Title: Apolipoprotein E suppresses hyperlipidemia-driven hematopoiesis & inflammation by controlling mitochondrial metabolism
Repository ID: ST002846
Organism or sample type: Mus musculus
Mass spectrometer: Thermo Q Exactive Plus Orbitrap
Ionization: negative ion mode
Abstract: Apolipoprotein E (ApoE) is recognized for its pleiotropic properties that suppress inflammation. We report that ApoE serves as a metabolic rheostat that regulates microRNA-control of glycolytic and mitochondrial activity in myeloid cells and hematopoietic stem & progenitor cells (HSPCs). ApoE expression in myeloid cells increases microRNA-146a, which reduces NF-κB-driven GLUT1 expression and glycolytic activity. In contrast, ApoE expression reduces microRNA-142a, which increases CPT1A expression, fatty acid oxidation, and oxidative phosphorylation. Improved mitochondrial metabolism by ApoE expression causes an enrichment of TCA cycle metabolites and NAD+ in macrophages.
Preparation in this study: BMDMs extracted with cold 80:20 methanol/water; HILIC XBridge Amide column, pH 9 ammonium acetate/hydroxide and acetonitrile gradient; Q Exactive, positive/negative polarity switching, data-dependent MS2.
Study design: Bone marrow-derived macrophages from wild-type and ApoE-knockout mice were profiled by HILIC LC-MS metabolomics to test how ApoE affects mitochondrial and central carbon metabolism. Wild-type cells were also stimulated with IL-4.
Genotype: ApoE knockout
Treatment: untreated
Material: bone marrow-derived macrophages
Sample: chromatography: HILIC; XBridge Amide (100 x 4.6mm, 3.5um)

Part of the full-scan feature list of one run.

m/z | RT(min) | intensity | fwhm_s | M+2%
209.9994 | 11.19 | 1.8e5 | 56 | -
404.9989 | 11.19 | 1.6e5 | 10 | -
222.6719 | 11.19 | 1.6e5 | 10 | -
303.9292 | 11.19 | 1.4e5 | 21 | -
826.0222 | 11.22 | 5.1e5 | 8 | -
263.0126 | 11.22 | 4.3e5 | 49 | -
404.0042 | 11.22 | 2.5e5 | 28 | -
304.4667 | 11.22 | 1.7e5 | 15 | -
65.0145 | 11.25 | 9.8e5 | 28 | -
238.9940 | 11.25 | 6.8e5 | 53 | -
141.8004 | 11.25 | 4.3e5 | 15 | -
140.2402 | 11.25 | 4.3e5 | 23 | -
125.0434 | 11.25 | 2.0e5 | 8 | -
321.0808 | 11.28 | 3.3e5 | 10 | -
91.0303 | 11.28 | 2.5e5 | 15 | -
401.0056 | 11.30 | 1.6e5 | 5 | -
389.1187 | 11.30 | 1.2e5 | 12 | -
482.0248 | 11.33 | 6.1e5 | 10 | -
236.9992 | 11.33 | 4.3e5 | 13 | -
564.0284 | 11.33 | 3.7e5 | 10 | -
236.0653 | 11.33 | 2.1e5 | 25 | -
646.0335 | 11.33 | 2.0e5 | 8 | -
111.0200 | 11.33 | 1.6e5 | 13 | -
333.9927 | 11.33 | 1.3e5 | 12 | -
227.0651 | 11.33 | 9.7e4 | 18 | -
267.0905 | 11.36 | 5.0e5 | 20 | -
154.0120 | 11.36 | 4.4e5 | 10 | -
120.0166 | 11.36 | 2.9e5 | 23 | -
307.0675 | 11.36 | 2.9e5 | 10 | -
351.1118 | 11.36 | 2.7e5 | 15 | -
295.0857 | 11.36 | 2.4e5 | 12 | -
297.1011 | 11.36 | 2.2e5 | 8 | -
251.9891 | 11.36 | 2.2e5 | 12 | -
243.0275 | 11.36 | 2.2e5 | 75 | -
144.0670 | 11.36 | 1.8e5 | 17 | -
281.0517 | 11.36 | 1.8e5 | 13 | -
287.0499 | 11.36 | 1.6e5 | 7 | -
137.0279 | 11.36 | 1.5e5 | 15 | -
211.9709 | 11.36 | 1.4e5 | 10 | -
283.0855 | 11.36 | 1.3e5 | 18 | -
159.0666 | 11.36 | 1.3e5 | 15 | -
343.0445 | 11.36 | 1.3e5 | 10 | -
201.0202 | 11.36 | 1.3e5 | 15 | -
413.0176 | 11.36 | 1.2e5 | 7 | -
200.0544 | 11.36 | 1.1e5 | 15 | -
189.9891 | 11.36 | 1.1e5 | 10 | -
497.9986 | 11.36 | 8.1e4 | 10 | -
293.9739 | 11.36 | 7.9e4 | 10 | -
366.1233 | 11.36 | 7.7e4 | 12 | -
403.0658 | 11.36 | 7.3e4 | 13 | -
258.0985 | 11.36 | 4.4e4 | 12 | -
433.1653 | 11.36 | 3.9e4 | 12 | -
115.0037 | 11.39 | 3.0e5 | 10 | -
180.0379 | 11.39 | 2.8e5 | 22 | -
367.0894 | 11.39 | 2.3e5 | 10 | -
197.0932 | 11.39 | 1.8e5 | 17 | -
309.0318 | 11.39 | 1.5e5 | 8 | -
331.0140 | 11.39 | 1.4e5 | 8 | -
303.0350 | 11.39 | 1.3e5 | 10 | -
143.0713 | 11.39 | 1.0e5 | 15 | -
415.9959 | 11.39 | 8.4e4 | 10 | -
495.0200 | 11.39 | 7.9e4 | 7 | -
335.1281 | 11.39 | 7.6e4 | 13 | -
421.0766 | 11.39 | 7.4e4 | 12 | -
362.1282 | 11.39 | 6.4e4 | 10 | -
407.1384 | 11.39 | 4.6e4 | 12 | -
215.0327 | 11.41 | 8.4e5 | 15 | -
197.0487 | 11.41 | 3.6e5 | 20 | -
415.1032 | 11.41 | 3.1e5 | 10 | -
217.0300 | 11.41 | 2.7e5 | 13 | -
323.0449 | 11.41 | 2.6e5 | 13 | -
422.1492 | 11.41 | 2.2e5 | 13 | -
222.0298 | 11.41 | 2.1e5 | 13 | -
299.0065 | 11.41 | 1.7e5 | 80 | -
395.1498 | 11.41 | 1.7e5 | 13 | -
437.0849 | 11.41 | 1.4e5 | 10 | -
385.0997 | 11.41 | 1.1e5 | 12 | -
114.0197 | 11.41 | 1.1e5 | 12 | -
158.9100 | 11.41 | 1.0e5 | 25 | -
247.9712 | 11.41 | 9.3e4 | 13 | -
186.0772 | 11.41 | 7.8e4 | 20 | -
299.0623 | 11.41 | 7.7e4 | 12 | -
519.0871 | 11.41 | 6.7e4 | 8 | -
259.0047 | 11.41 | 5.6e4 | 10 | -
446.1909 | 11.41 | 4.7e4 | 51 | -
283.1033 | 11.41 | 4.5e4 | 27 | -
299.0805 | 11.41 | 4.3e4 | 12 | -
215.0148 | 11.44 | 8.0e5 | 23 | 41
301.1407 | 11.44 | 2.2e5 | 15 | -
160.0614 | 11.44 | 1.5e5 | 12 | -
390.1023 | 11.44 | 1.3e5 | 13 | -
283.0288 | 11.44 | 1.2e5 | 50 | -
241.1194 | 11.44 | 9.3e4 | 13 | -
104.0353 | 11.44 | 7.9e4 | 40 | -
412.0841 | 11.44 | 7.9e4 | 10 | -
310.1410 | 11.44 | 7.6e4 | 20 | -
458.1050 | 11.44 | 7.5e4 | 13 | -
268.1303 | 11.44 | 6.2e4 | 10 | -
119.0253 | 11.44 | 6.1e4 | 20 | -
379.0866 | 11.44 | 5.8e4 | 13 | -
120.0316 | 11.44 | 5.5e4 | 30 | -
117.0013 | 11.44 | 4.9e4 | 20 | -
87.0454 | 11.44 | 3.9e4 | 13 | -
308.0989 | 11.47 | 5.7e5 | 13 | -
376.1018 | 11.47 | 3.9e5 | 12 | -
330.0809 | 11.47 | 7.1e4 | 12 | -
332.0963 | 11.47 | 5.2e4 | 10 | -
94.0299 | 11.47 | 4.5e4 | 68 | -
222.9323 | 11.47 | 3.4e4 | 13 | -
143.9916 | 11.50 | 2.6e5 | 20 | -
250.0933 | 11.50 | 7.7e4 | 12 | -
141.0452 | 11.50 | 6.6e4 | 15 | -
76.9702 | 11.50 | 6.2e4 | 27 | -
314.9820 | 11.50 | 5.1e4 | 30 | -
154.0623 | 11.53 | 9.8e5 | 35 | -
124.0075 | 11.53 | 2.3e5 | 44 | -
145.0616 | 11.53 | 2.2e5 | 40 | -
181.0350 | 11.53 | 2.0e5 | 32 | -
163.0248 | 11.53 | 1.8e5 | 15 | -
168.0668 | 11.53 | 1.8e5 | 28 | -
180.0880 | 11.53 | 1.5e5 | 47 | -
158.9115 | 11.53 | 1.4e5 | 30 | -
127.0513 | 11.53 | 7.3e4 | 50 | -
141.0523 | 11.53 | 7.2e4 | 27 | -
140.9848 | 11.53 | 6.5e4 | 13 | -
181.0423 | 11.53 | 5.6e4 | 20 | -
343.1404 | 11.53 | 4.1e4 | 37 | -
110.0248 | 11.53 | 3.6e4 | 67 | -
136.8630 | 11.55 | 5.8e4 | 13 | -
264.1089 | 11.55 | 5.2e4 | 17 | -
237.0801 | 11.55 | 3.7e4 | 10 | -
254.9915 | 11.58 | 8.1e4 | 10 | -
274.1045 | 11.58 | 4.5e4 | 8 | -
256.0595 | 11.58 | 4.2e4 | 13 | -
378.9564 | 11.58 | 3.4e4 | 17 | -
119.0305 | 11.61 | 8.2e4 | 12 | -
158.9947 | 11.61 | 6.9e4 | 24 | -
193.0539 | 11.61 | 5.3e4 | 8 | -
463.0122 | 11.61 | 4.4e4 | 22 | -
219.0875 | 11.61 | 3.2e4 | 63 | -
69.0095 | 11.64 | 7.1e5 | 123 | -
269.0754 | 11.64 | 1.7e5 | 10 | -
351.0787 | 11.64 | 5.9e4 | 10 | -
428.0597 | 11.64 | 5.3e4 | 10 | -
386.0338 | 11.64 | 5.0e4 | 7 | -
123.0117 | 11.64 | 4.8e4 | 22 | -
191.1079 | 11.64 | 4.3e4 | 49 | -
348.1335 | 11.64 | 3.7e4 | 44 | -
227.0050 | 11.64 | 3.3e4 | 56 | -
247.0936 | 11.67 | 4.7e5 | 10 | -
141.3634 | 11.67 | 2.7e5 | 15 | -
122.0249 | 11.67 | 9.2e4 | 20 | -
314.9281 | 11.67 | 5.4e4 | 15 | -
91.0303 | 11.69 | 2.4e5 | 25 | -
258.0385 | 11.69 | 1.8e5 | 12 | -
114.9364 | 11.69 | 1.5e5 | 22 | -
280.0205 | 11.69 | 5.8e4 | 10 | -
154.9968 | 11.69 | 5.7e4 | 13 | -
60.0155 | 11.69 | 3.6e4 | 29 | -
140.6712 | 11.72 | 2.5e5 | 34 | -
277.0962 | 11.72 | 2.4e5 | 34 | -
346.0562 | 11.72 | 2.1e5 | 15 | -
141.3653 | 11.72 | 1.5e5 | 10 | -
60.0198 | 11.72 | 7.1e4 | 17 | -
436.1575 | 11.72 | 6.2e4 | 8 | -
61.0202 | 11.72 | 5.4e4 | 7 | -
143.0363 | 11.72 | 3.6e4 | 17 | -
321.1307 | 11.75 | 3.0e5 | 13 | -
119.9470 | 11.75 | 2.4e5 | 31 | -
304.1151 | 11.75 | 1.1e5 | 12 | -
132.9546 | 11.75 | 8.8e4 | 29 | -
217.0828 | 11.75 | 7.9e4 | 10 | -
66.0178 | 11.75 | 5.4e4 | 52 | -
165.0225 | 11.75 | 3.8e4 | 10 | -
92.9280 | 11.78 | 2.9e5 | 41 | -
149.0091 | 11.78 | 1.9e5 | 13 | -
85.0047 | 11.78 | 1.4e5 | 108 | -
146.9657 | 11.78 | 9.6e4 | 30 | -
156.0435 | 11.78 | 6.0e4 | 25 | -
217.0485 | 11.81 | 1.9e5 | 50 | -
170.0461 | 11.81 | 1.1e5 | 27 | -
121.9440 | 11.81 | 9.9e4 | 32 | -
219.0456 | 11.81 | 6.3e4 | 30 | -
252.9939 | 11.81 | 5.7e4 | 20 | -
440.1327 | 11.81 | 5.0e4 | 8 | -
151.0613 | 11.81 | 4.5e4 | 31 | -
225.0994 | 11.83 | 5.0e5 | 12 | -
219.5627 | 11.83 | 1.4e5 | 12 | -
125.8993 | 11.83 | 8.1e4 | 30 | -
558.0658 | 11.83 | 7.4e4 | 12 | -
61.0204 | 11.83 | 4.9e4 | 15 | -
235.9738 | 11.83 | 3.4e4 | 45 | -
170.9913 | 11.86 | 2.2e5 | 20 | -
118.0511 | 11.86 | 1.9e5 | 68 | -
389.1184 | 11.86 | 1.6e5 | 12 | -
119.0393 | 11.86 | 6.6e4 | 34 | -
141.1398 | 11.86 | 6.0e4 | 19 | -
356.9806 | 11.86 | 5.6e4 | 46 | -
274.9761 | 11.86 | 4.6e4 | 20 | -
365.0738 | 11.86 | 4.5e4 | 10 | -
96.9221 | 11.86 | 3.8e4 | 36 | -
82.0414 | 11.86 | 3.5e4 | 65 | -
61.9883 | 11.89 | 7.7e5 | 25 | -
293.0286 | 11.89 | 7.6e5 | 41 | -
83.0254 | 11.89 | 7.6e5 | 60 | -
171.0066 | 11.89 | 7.5e5 | 14 | -
203.0674 | 11.89 | 1.7e5 | 10 | -
114.9363 | 11.89 | 1.5e5 | 14 | -
140.9994 | 11.89 | 1.1e5 | 15 | -
253.0096 | 11.89 | 9.7e4 | 14 | -
374.0768 | 11.89 | 9.3e4 | 12 | -
170.0464 | 11.89 | 9.1e4 | 21 | -
225.0490 | 11.89 | 8.0e4 | 8 | -
135.0303 | 11.89 | 6.9e4 | 41 | -
310.9948 | 11.89 | 6.6e4 | 24 | -
279.0932 | 11.89 | 6.4e4 | 27 | -
399.0290 | 11.89 | 5.3e4 | 25 | -
396.0587 | 11.89 | 4.6e4 | 7 | -
213.0172 | 11.89 | 4.3e4 | 29 | -
413.0533 | 11.89 | 4.1e4 | 22 | -
185.0570 | 11.89 | 4.0e4 | 7 | -
158.9940 | 11.89 | 3.5e4 | 15 | -
320.0479 | 11.89 | 3.5e4 | 43 | -
471.1214 | 11.89 | 3.3e4 | 7 | -
88.9883 | 11.92 | 7.4e5 | 27 | -
294.0830 | 11.92 | 8.2e4 | 15 | -
371.0062 | 11.92 | 6.8e4 | 38 | -
312.9917 | 11.92 | 4.7e4 | 36 | -
233.0781 | 11.92 | 4.4e4 | 12 | -
343.0913 | 11.92 | 4.0e4 | 7 | -
431.0981 | 11.92 | 3.9e4 | 8 | -
141.0475 | 11.92 | 3.8e4 | 38 | -
346.1178 | 11.92 | 3.6e4 | 36 | -
193.0354 | 11.92 | 3.3e4 | 14 | -
119.0308 | 11.95 | 7.6e4 | 48 | -
167.8777 | 11.95 | 6.5e4 | 82 | -
141.0545 | 11.95 | 3.3e4 | 46 | -
128.0101 | 11.97 | 9.4e4 | 53 | -
429.0586 | 11.97 | 7.1e4 | 9 | -
294.0284 | 11.97 | 7.0e4 | 24 | -
397.0316 | 11.97 | 5.9e4 | 25 | -
275.0180 | 11.97 | 4.4e4 | 31 | -
336.9642 | 11.97 | 3.4e4 | 9 | -
141.0635 | 12.00 | 2.9e5 | 14 | -
91.0303 | 12.00 | 2.3e5 | 53 | -
94.9251 | 12.00 | 1.9e5 | 53 | -
361.0552 | 12.00 | 1.5e5 | 25 | 44
171.0411 | 12.00 | 1.5e5 | 10 | -
189.0518 | 12.00 | 9.9e4 | 9 | -
211.0336 | 12.00 | 6.2e4 | 19 | -
316.1157 | 12.00 | 5.0e4 | 14 | -
184.0383 | 12.00 | 4.4e4 | 27 | -
74.9620 | 12.00 | 3.3e4 | 15 | -
296.0252 | 12.03 | 4.7e4 | 22 | -
141.0123 | 12.06 | 6.9e5 | 10 | -
114.9363 | 12.06 | 1.6e5 | 7 | -
158.9114 | 12.06 | 1.4e5 | 10 | -
192.9676 | 12.06 | 1.1e5 | 46 | -
241.0305 | 12.09 | 5.6e5 | 77 | -
295.0256 | 12.09 | 3.0e5 | 39 | -
155.0080 | 12.09 | 7.1e4 | 81 | -
119.0394 | 12.09 | 6.8e4 | 31 | -
114.9206 | 12.09 | 4.3e4 | 90 | -
139.0232 | 12.09 | 3.7e4 | 55 | -
304.0264 | 12.09 | 3.4e4 | 40 | -
190.9705 | 12.12 | 1.7e5 | 45 | -
98.9718 | 12.12 | 1.4e5 | 47 | -
133.0524 | 12.12 | 1.2e5 | 62 | -
281.0013 | 12.12 | 9.2e4 | 26 | -
418.0938 | 12.12 | 7.9e4 | 9 | -
243.0459 | 12.12 | 5.7e4 | 40 | -
297.0220 | 12.12 | 4.4e4 | 33 | -
227.0594 | 12.12 | 4.1e4 | 39 | -
175.0013 | 12.15 | 7.6e5 | 41 | -
252.9785 | 12.15 | 5.1e5 | 35 | -
96.9761 | 12.15 | 3.5e5 | 55 | -
744.1089 | 12.15 | 2.0e5 | 10 | -
275.0359 | 12.15 | 1.8e5 | 29 | -
198.9904 | 12.15 | 1.1e5 | 38 | -
277.0328 | 12.15 | 6.6e4 | 31 | -
259.0410 | 12.15 | 4.8e4 | 53 | -
199.1704 | 12.15 | 4.3e4 | 56 | -
373.0033 | 12.15 | 3.4e4 | 36 | -
277.0073 | 12.17 | 5.4e5 | 47 | 61
540.0541 | 12.17 | 1.3e5 | 10 | -
300.0678 | 12.17 | 6.8e4 | 12 | -
158.9941 | 12.17 | 5.0e4 | 35 | -
342.0787 | 12.17 | 4.0e4 | 38 | -
373.1022 | 12.17 | 3.6e4 | 45 | -
400.1018 | 12.17 | 3.4e4 | 31 | -
261.0379 | 12.17 | 3.3e4 | 20 | -
606.0754 | 12.20 | 1.0e6 | 10 | 4
323.0289 | 12.20 | 6.9e5 | 12 | -
302.5337 | 12.20 | 4.1e5 | 9 | -
628.0594 | 12.20 | 2.5e5 | 10 | -
319.0082 | 12.20 | 1.1e5 | 38 | -
251.9805 | 12.20 | 1.1e5 | 28 | -
174.0039 | 12.20 | 9.1e4 | 33 | -
398.1050 | 12.20 | 8.9e4 | 22 | -
371.1052 | 12.20 | 8.2e4 | 50 | -
330.9560 | 12.20 | 6.6e4 | 35 | -
405.0322 | 12.20 | 6.2e4 | 10 | -
710.0631 | 12.20 | 6.2e4 | 10 | -
644.0337 | 12.20 | 5.1e4 | 9 | -
273.0566 | 12.20 | 4.7e4 | 28 | -
270.8984 | 12.20 | 3.8e4 | 14 | -
175.9534 | 12.20 | 3.5e4 | 26 | -
645.0825 | 12.20 | 3.4e4 | 7 | -
310.9485 | 12.23 | 3.3e4 | 26 | -
140.9728 | 12.29 | 2.0e5 | 16 | -
344.0064 | 12.29 | 4.4e4 | 14 | -
69.0095 | 12.32 | 6.2e5 | 17 | -
141.0116 | 12.32 | 6.0e5 | 30 | -
141.0124 | 12.32 | 4.5e5 | 23 | -
156.9843 | 12.32 | 4.5e4 | 26 | -
236.9529 | 12.35 | 2.1e5 | 24 | -
327.0676 | 12.35 | 5.1e4 | 43 | -
481.1074 | 12.35 | 3.3e4 | 7 | -
140.9561 | 12.38 | 1.2e5 | 36 | -
124.9995 | 12.38 | 8.2e4 | 68 | -
176.9973 | 12.38 | 7.3e4 | 33 | -
154.9967 | 12.38 | 6.5e4 | 24 | -
146.9658 | 12.38 | 6.2e4 | 12 | -
121.9440 | 12.38 | 6.0e4 | 12 | -
169.8776 | 12.38 | 5.5e4 | 58 | -
347.0403 | 12.38 | 5.3e4 | 14 | -
156.9857 | 12.38 | 3.7e4 | 10 | -
61.9883 | 12.41 | 8.6e5 | 31 | -
116.9286 | 12.41 | 4.9e5 | 36 | -
141.0630 | 12.41 | 2.1e5 | 30 | -
114.9363 | 12.41 | 1.6e5 | 35 | -
125.9003 | 12.41 | 1.4e5 | 58 | -
141.0790 | 12.41 | 1.3e5 | 5 | -
271.0410 | 12.41 | 6.9e4 | 33 | -
254.9745 | 12.41 | 6.3e4 | 31 | -
174.0078 | 12.41 | 6.2e4 | 29 | -
354.9846 | 12.41 | 4.4e4 | 14 | -
253.9779 | 12.41 | 4.2e4 | 40 | -
203.0673 | 12.41 | 3.6e4 | 19 | -
268.9477 | 12.41 | 3.5e4 | 36 | -
132.9529 | 12.44 | 3.1e5 | 28 | -
212.9272 | 12.44 | 2.0e5 | 23 | -
547.1211 | 12.44 | 8.3e4 | 9 | -
201.0518 | 12.44 | 5.1e4 | 9 | -
219.0623 | 12.44 | 4.0e4 | 10 | -
321.0054 | 12.44 | 3.9e4 | 38 | -
328.0627 | 12.44 | 3.7e4 | 26 | -
134.9502 | 12.47 | 1.4e5 | 28 | -
328.9593 | 12.47 | 1.4e5 | 31 | -
176.9494 | 12.47 | 9.8e4 | 30 | -
278.0005 | 12.47 | 3.3e4 | 36 | -
333.0595 | 12.49 | 2.2e5 | 10 | -
334.1259 | 12.49 | 1.8e5 | 12 | -
635.1250 | 12.49 | 1.8e5 | 10 | -
154.9952 | 12.49 | 7.5e4 | 58 | -
119.0308 | 12.49 | 7.5e4 | 38 | -
651.0985 | 12.49 | 4.7e4 | 7 | -
203.0562 | 12.52 | 1.0e6 | 7 | -
116.9286 | 12.52 | 9.7e5 | 9 | -
217.0718 | 12.52 | 3.3e5 | 9 | -
166.0228 | 12.52 | 9.5e4 | 22 | -
308.0989 | 12.52 | 6.7e4 | 24 | -
251.0197 | 12.55 | 9.7e5 | 7 | -
219.0511 | 12.55 | 9.1e5 | 14 | -
147.0299 | 12.55 | 8.1e5 | 19 | -
163.0249 | 12.55 | 7.5e5 | 12 | -
223.0249 | 12.55 | 6.4e5 | 5 | -
115.0037 | 12.55 | 4.3e5 | 15 | -
195.9059 | 12.55 | 3.9e5 | 10 | -
177.0405 | 12.55 | 3.0e5 | 15 | -
239.0232 | 12.55 | 2.9e5 | 7 | -
273.0381 | 12.55 | 2.8e5 | 17 | -
201.0406 | 12.55 | 2.3e5 | 12 | -
175.0612 | 12.55 | 2.1e5 | 9 | -
261.0615 | 12.55 | 2.0e5 | 12 | -
143.0347 | 12.55 | 1.9e5 | 12 | -
245.0666 | 12.55 | 1.6e5 | 12 | -
158.9392 | 12.55 | 1.5e5 | 79 | -
193.0353 | 12.55 | 1.2e5 | 10 | -
275.0773 | 12.55 | 1.2e5 | 10 | -
196.9024 | 12.55 | 1.1e5 | 12 | -
190.0181 | 12.55 | 1.0e5 | 14 | -
215.0561 | 12.55 | 9.9e4 | 14 | -
174.0409 | 12.55 | 9.4e4 | 10 | -
145.0145 | 12.55 | 9.1e4 | 15 | -
298.9223 | 12.55 | 9.1e4 | 12 | -
247.0823 | 12.55 | 9.1e4 | 7 | -
174.9451 | 12.55 | 6.7e4 | 14 | -
125.0246 | 12.55 | 5.0e4 | 17 | -
270.9253 | 12.58 | 1.1e6 | 5 | -
196.9234 | 12.58 | 7.0e5 | 5 | -
118.9987 | 12.58 | 6.8e5 | 9 | -
200.9452 | 12.58 | 6.8e5 | 12 | -
247.0460 | 12.58 | 5.8e5 | 10 | -
238.8916 | 12.58 | 5.4e5 | 10 | -
233.0303 | 12.58 | 5.1e5 | 10 | -
135.8949 | 12.58 | 4.8e5 | 10 | -
98.9642 | 12.58 | 3.7e5 | 9 | -
187.0250 | 12.58 | 3.7e5 | 10 | -
259.0458 | 12.58 | 3.5e5 | 9 | -
